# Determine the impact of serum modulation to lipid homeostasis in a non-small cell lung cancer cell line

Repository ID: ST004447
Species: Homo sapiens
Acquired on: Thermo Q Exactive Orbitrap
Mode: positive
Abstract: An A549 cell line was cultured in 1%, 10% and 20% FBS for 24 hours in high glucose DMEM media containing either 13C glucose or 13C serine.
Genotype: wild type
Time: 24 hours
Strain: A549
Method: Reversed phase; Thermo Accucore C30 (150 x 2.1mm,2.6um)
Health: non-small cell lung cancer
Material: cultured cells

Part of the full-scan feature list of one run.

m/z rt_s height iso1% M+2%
911.236 1071 1.5e5 - -
791.527 1072 8.5e5 49 -
777.574 1072 6.6e5 - -
776.570 1072 4.8e5 - -
908.236 1072 4.3e5 - -
727.538 1072 3.9e5 - -
805.322 1072 2.8e5 - -
825.550 1072 2.0e5 - -
917.656 1072 1.9e5 - -
350.325 1072 1.1e5 - -
915.648 1073 2.4e5 - -
805.573 1073 2.0e5 - -
550.217 1073 1.7e5 - -
807.570 1073 9.9e5 - -
704.558 1073 6.8e5 - -
802.602 1073 1.6e5 - -
913.641 1073 1.6e5 - -
813.511 1073 1.4e5 - -
846.598 1074 3.1e5 - -
909.237 1074 2.9e5 82 -
621.568 1074 2.4e5 - -
810.500 1074 2.4e5 - -
812.556 1074 2.3e5 - -
707.567 1074 1.7e5 - -
823.594 1074 6.9e5 - -
821.588 1074 5.1e5 - -
638.606 1074 3.4e5 40 -
740.559 1074 3.4e5 - -
509.503 1074 2.3e5 - -
814.560 1074 2.2e5 - -
702.544 1074 2.2e5 - -
417.729 1074 1.1e5 - -
341.099 1075 1.3e5 - -
668.617 1075 6.7e5 51 -
620.564 1075 5.4e5 - -
738.503 1075 3.2e5 53 -
783.559 1076 9.9e5 - -
820.584 1076 9.3e5 - -
797.587 1076 7.8e5 60 -
629.194 1076 2.2e5 - -
463.130 1076 2.1e5 - -
855.670 1076 1.6e5 - -
850.613 1076 1.4e5 - -
859.590 1077 4.0e5 36 55
856.581 1077 3.0e5 - -
740.620 1077 2.0e5 - -
762.527 1077 1.0e6 47 -
325.125 1077 6.5e5 - -
765.536 1077 5.7e5 - -
791.552 1077 3.9e5 - -
788.543 1077 3.9e5 76 -
727.558 1077 3.6e5 - -
741.622 1077 2.9e5 - -
796.565 1077 2.5e5 - -
883.599 1077 1.7e5 - -
725.616 1077 1.4e5 - -
815.552 1078 7.0e5 52 39
702.213 1078 3.2e5 - -
556.172 1078 1.4e5 - -
736.528 1078 6.1e5 44 -
853.662 1078 5.8e5 34 -
739.616 1078 4.5e5 - -
712.525 1078 3.2e5 - -
849.609 1078 2.2e5 - -
555.175 1078 2.1e5 - -
420.222 1078 1.5e5 - -
704.210 1078 1.5e5 - -
692.548 1079 8.3e5 67 -
341.108 1079 6.0e5 - -
223.063 1079 3.9e5 - -
738.613 1079 3.6e5 - -
574.253 1079 3.4e5 - -
271.168 1079 2.3e5 - -
324.201 1079 2.2e5 - -
601.518 1079 2.2e5 - -
267.171 1079 1.7e5 - -
834.525 1079 1.5e5 - -
269.153 1079 1.3e5 - -
538.162 1079 1.3e5 - -
636.495 1079 4.3e5 - -
604.528 1079 2.0e5 - -
250.086 1079 1.9e5 - -
360.323 1079 1.9e5 - -
705.561 1079 1.8e5 - -
285.184 1079 1.5e5 - -
694.555 1080 9.0e5 46 -
682.289 1080 7.2e5 29 -
1341.588 1080 6.1e5 54 -
297.082 1080 3.6e5 - -
891.648 1080 1.7e5 - -
419.315 1080 1.5e5 - -
299.200 1080 1.3e5 - -
802.644 1081 7.5e5 - -
720.365 1081 6.0e5 - -
764.519 1081 3.0e5 - -
225.042 1081 2.6e5 - -
778.583 1081 2.2e5 - -
411.383 1081 2.0e5 - -
871.651 1081 1.8e5 - -
701.333 1081 1.7e5 - -
639.506 1081 1.7e5 - -
630.191 1081 1.3e5 - -
339.344 1081 5.3e5 - -
658.525 1081 1.7e5 - -
315.195 1081 1.5e5 - -
428.409 1081 1.5e5 - -
372.318 1081 1.3e5 - -
765.631 1082 8.1e5 29 -
803.647 1082 7.5e5 26 -
699.572 1082 5.8e5 - -
232.075 1082 2.1e5 - -
873.659 1082 2.0e5 - -
848.271 1082 1.8e5 84 -
790.742 1082 7.9e5 53 22
379.237 1082 4.8e5 - -
698.512 1082 4.5e5 54 -
607.507 1082 4.2e5 44 -
404.388 1082 4.2e5 - -
779.539 1082 3.9e5 - -
594.160 1082 2.5e5 - -
713.528 1082 1.8e5 - -
875.665 1082 1.7e5 - -
850.249 1082 1.6e5 - -
859.329 1082 1.5e5 - -
261.087 1083 8.6e5 - -
827.646 1083 3.6e5 - -
778.536 1083 2.3e5 - -
610.518 1083 2.2e5 - -
844.223 1083 1.5e5 - -
780.211 1083 1.2e5 - -
803.626 1083 9.8e5 56 109
796.524 1083 5.7e5 54 -
659.535 1083 3.7e5 - -
767.637 1083 2.3e5 - -
368.388 1083 2.3e5 - -
350.326 1083 1.4e5 - -
832.582 1084 7.0e5 - -
801.619 1084 6.0e5 65 -
266.159 1084 2.1e5 - -
701.521 1084 1.9e5 - -
807.639 1085 7.3e5 45 -
726.592 1085 5.1e5 68 74
303.143 1085 2.3e5 - -
587.273 1085 1.8e5 - -
806.636 1085 4.2e5 - -
725.588 1085 3.7e5 - -
762.410 1085 2.7e5 - -
480.156 1085 2.6e5 - -
389.111 1085 2.2e5 - -
782.617 1086 8.1e5 - -
781.614 1086 7.6e5 - -
789.639 1086 6.0e5 - -
720.571 1086 5.7e5 - -
724.585 1086 4.8e5 - -
1339.779 1086 4.3e5 83 -
670.186 1086 3.5e5 - -
729.602 1086 2.8e5 - -
791.645 1086 2.5e5 - -
672.540 1086 1.6e5 - -
343.295 1086 1.3e5 - -
797.572 1086 8.2e5 68 -
722.578 1086 5.6e5 - -
672.183 1086 2.3e5 - -
372.100 1086 1.6e5 - -
788.557 1087 1.0e6 53 -
824.606 1087 3.6e5 - -
720.536 1087 2.2e5 - -
707.491 1087 2.0e5 - -
782.550 1087 1.9e5 - -
721.506 1087 5.9e5 - -
911.282 1087 3.8e5 - -
439.202 1087 2.3e5 - -
790.642 1087 2.3e5 - -
671.187 1087 2.2e5 - -
800.537 1087 2.0e5 - -
667.448 1087 1.8e5 - -
722.526 1087 1.6e5 - -
1341.785 1087 1.3e5 - -
982.615 1088 9.1e5 57 27
495.265 1088 8.0e5 32 -
701.409 1088 7.0e5 - -
736.542 1088 4.8e5 - -
788.541 1088 4.3e5 - -
1000.787 1088 3.4e5 78 -
818.568 1088 3.1e5 51 -
828.589 1088 2.9e5 66 -
1347.881 1088 2.4e5 93 -
726.462 1088 2.3e5 - -
383.140 1088 2.2e5 - -
702.592 1089 9.4e5 - -
646.581 1089 5.1e5 40 -
744.580 1089 3.2e5 - -
397.146 1089 2.7e5 - -
731.492 1089 2.6e5 - -
873.621 1089 2.3e5 - -
710.619 1089 1.8e5 - -
755.539 1089 1.8e5 - -
650.643 1089 1.7e5 - -
817.582 1089 1.5e5 - -
694.565 1089 8.9e5 - -
707.531 1089 7.3e5 - -
436.217 1089 2.7e5 - -
782.592 1089 2.7e5 - -
819.528 1089 2.1e5 60 -
338.180 1089 1.4e5 - -
811.506 1089 1.4e5 - -
835.621 1090 1.0e6 - -
736.527 1090 8.3e5 44 -
738.541 1090 5.6e5 - -
702.411 1090 3.7e5 - -
821.576 1090 3.2e5 - -
909.615 1090 3.0e5 54 58
906.607 1090 2.9e5 - -
805.593 1090 2.5e5 - -
737.545 1090 2.4e5 - -
715.637 1090 2.0e5 - -
454.336 1090 1.6e5 - -
659.534 1090 1.5e5 - -
701.589 1090 1.0e6 - -
703.595 1090 9.8e5 70 -
696.573 1090 9.7e5 - -
739.539 1090 7.2e5 34 -
699.582 1090 7.1e5 - -
776.571 1090 6.0e5 - -
774.564 1090 4.5e5 - -
783.597 1090 4.1e5 - -
791.529 1090 3.6e5 - -
754.576 1090 1.6e5 - -
717.642 1090 1.4e5 - -
700.586 1091 1.1e6 - -
625.518 1091 9.1e5 50 -
777.574 1091 8.8e5 64 83
795.566 1091 8.6e5 22 -
707.609 1091 6.4e5 34 67
705.603 1091 5.6e5 54 -
714.541 1091 3.3e5 - -
810.501 1091 2.4e5 - -
698.579 1091 7.1e5 - -
713.629 1091 3.0e5 - -
630.332 1091 1.3e5 - -
711.623 1092 3.8e5 - -
568.534 1092 3.4e5 - -
628.527 1092 2.3e5 - -
232.075 1092 1.5e5 - -
772.566 1093 7.2e5 - -
580.602 1093 4.7e5 35 -
610.613 1093 3.0e5 - -
696.493 1093 2.2e5 - -
563.576 1093 2.2e5 - -
521.503 1093 2.0e5 - -
589.518 1093 1.5e5 - -
697.575 1093 4.5e5 - -
623.309 1093 2.2e5 - -
684.545 1093 1.4e5 - -
596.222 1093 1.1e5 - -
1157.010 1094 2.9e5 70 -
685.548 1094 2.6e5 57 89
833.240 1094 1.7e5 - -
682.537 1094 1.6e5 - -
753.623 1094 1.2e5 - -
677.521 1094 8.2e5 51 22
874.273 1094 2.3e5 - -
703.213 1094 1.9e5 72 -
569.537 1094 1.8e5 - -
889.640 1094 1.7e5 - -
834.239 1094 1.5e5 - -
611.616 1094 1.5e5 - -
668.618 1094 1.4e5 - -
281.050 1094 1.3e5 - -
891.299 1095 5.1e5 46 -
771.499 1095 2.1e5 - -
240.109 1095 1.6e5 - -
891.647 1095 1.5e5 - -
768.491 1095 5.3e5 45 -
364.260 1095 4.4e5 - -
364.283 1095 3.2e5 - -
596.551 1095 2.0e5 - -
848.613 1095 2.0e5 - -
886.631 1095 2.0e5 - -
371.326 1095 1.5e5 - -
1036.261 1095 1.2e5 - -
586.517 1096 7.8e5 46 20
829.663 1096 3.6e5 - -
594.545 1096 2.6e5 - -
762.484 1096 2.2e5 - -
851.625 1096 2.1e5 - -
853.631 1096 1.3e5 - -
538.162 1096 1.3e5 - -
780.211 1096 1.3e5 - -
672.540 1096 1.3e5 - -
390.276 1096 1.2e5 - -
361.273 1097 3.6e5 - -
487.291 1097 2.3e5 - -
756.629 1097 1.5e5 - -
966.315 1097 3.6e5 85 90
805.621 1097 2.1e5 - -
592.538 1097 2.0e5 - -
470.259 1097 1.3e5 - -
737.636 1098 2.8e5 - -
612.533 1098 2.8e5 - -
743.658 1098 1.8e5 - -
741.650 1098 1.7e5 - -
587.273 1098 1.6e5 - -
844.223 1098 1.5e5 - -
266.283 1098 1.4e5 - -
596.565 1098 1.0e6 45 -
554.175 1098 4.6e5 - -
484.281 1098 3.5e5 - -
861.667 1098 2.9e5 60 -
764.555 1098 2.3e5 - -
765.555 1098 2.3e5 - -
776.231 1098 1.5e5 - -
630.331 1098 1.3e5 - -
419.314 1098 1.3e5 - -
719.605 1099 8.6e5 50 -
775.534 1099 7.3e5 58 -
790.572 1099 6.1e5 43 -
609.523 1099 5.6e5 - -
760.219 1099 3.5e5 58 -
828.659 1099 3.3e5 - -
762.543 1099 2.7e5 - -
723.661 1099 2.4e5 - -
781.574 1099 2.3e5 - -
775.611 1099 9.2e5 62 -
940.680 1099 4.0e5 56 -
587.550 1099 3.8e5 38 -
731.577 1099 3.6e5 - -
739.644 1099 2.3e5 - -
445.119 1099 2.2e5 - -
630.190 1099 1.5e5 - -
285.184 1099 1.4e5 - -
861.619 1100 7.3e5 - -
816.587 1100 6.0e5 54 -
740.556 1100 4.7e5 - -
804.588 1100 3.9e5 - -
939.819 1100 3.9e5 62 -
343.295 1100 1.7e5 - -
858.597 1100 1.6e5 - -
725.596 1101 9.6e5 - -
845.635 1101 9.4e5 81 -
956.848 1101 6.1e5 68 21
856.581 1101 5.0e5 49 -
712.233 1101 2.3e5 - -
808.650 1101 2.2e5 - -
811.661 1101 2.1e5 - -
756.549 1101 8.6e5 - -
853.668 1101 3.7e5 - -
859.594 1101 1.9e5 - -
982.255 1101 1.8e5 - -
359.027 1101 1.7e5 - -
726.601 1102 1.1e6 - -
820.617 1102 1.1e6 53 -
844.633 1102 7.4e5 - -
429.088 1102 4.3e5 38 -
776.557 1102 3.8e5 - -
610.526 1102 2.4e5 - -
739.631 1102 6.2e5 - -
807.647 1102 4.7e5 - -
730.535 1102 2.9e5 - -
532.548 1102 2.2e5 - -
814.557 1102 2.0e5 - -
653.141 1102 1.9e5 - -
336.310 1102 1.8e5 - -
735.631 1103 5.6e5 45 -
651.143 1103 4.0e5 - -
809.653 1103 3.3e5 - -
852.662 1103 2.7e5 - -
1156.879 1103 3.9e5 - -
784.620 1103 2.5e5 - -
741.637 1104 6.2e5 - -
546.545 1104 3.5e5 44 -
800.624 1104 3.3e5 - -
1162.900 1104 2.8e5 96 -
832.239 1104 2.7e5 - -
1145.879 1104 2.2e5 - -
530.541 1104 1.9e5 - -
707.578 1104 1.8e5 - -
714.591 1104 1.5e5 - -
401.074 1104 1.3e5 - -
520.508 1105 6.4e5 53 -
777.090 1105 3.5e5 - -
1150.895 1105 3.3e5 - -
218.509 1105 2.7e5 - -
550.559 1105 2.3e5 - -
544.538 1105 1.6e5 - -
264.268 1105 1.5e5 - -
1159.388 1105 5.1e5 84 -
1162.398 1105 4.3e5 61 -
1157.883 1105 3.5e5 131 -
906.604 1105 3.2e5 - -
802.553 1105 3.2e5 - -
917.664 1105 2.0e5 - -
217.744 1105 1.3e5 - -
1155.376 1106 4.3e5 86 -
743.645 1106 4.1e5 - -
775.083 1106 3.4e5 - -
548.551 1106 3.1e5 - -
220.840 1106 1.8e5 - -
501.381 1106 1.4e5 - -
773.078 1106 5.4e5 - -
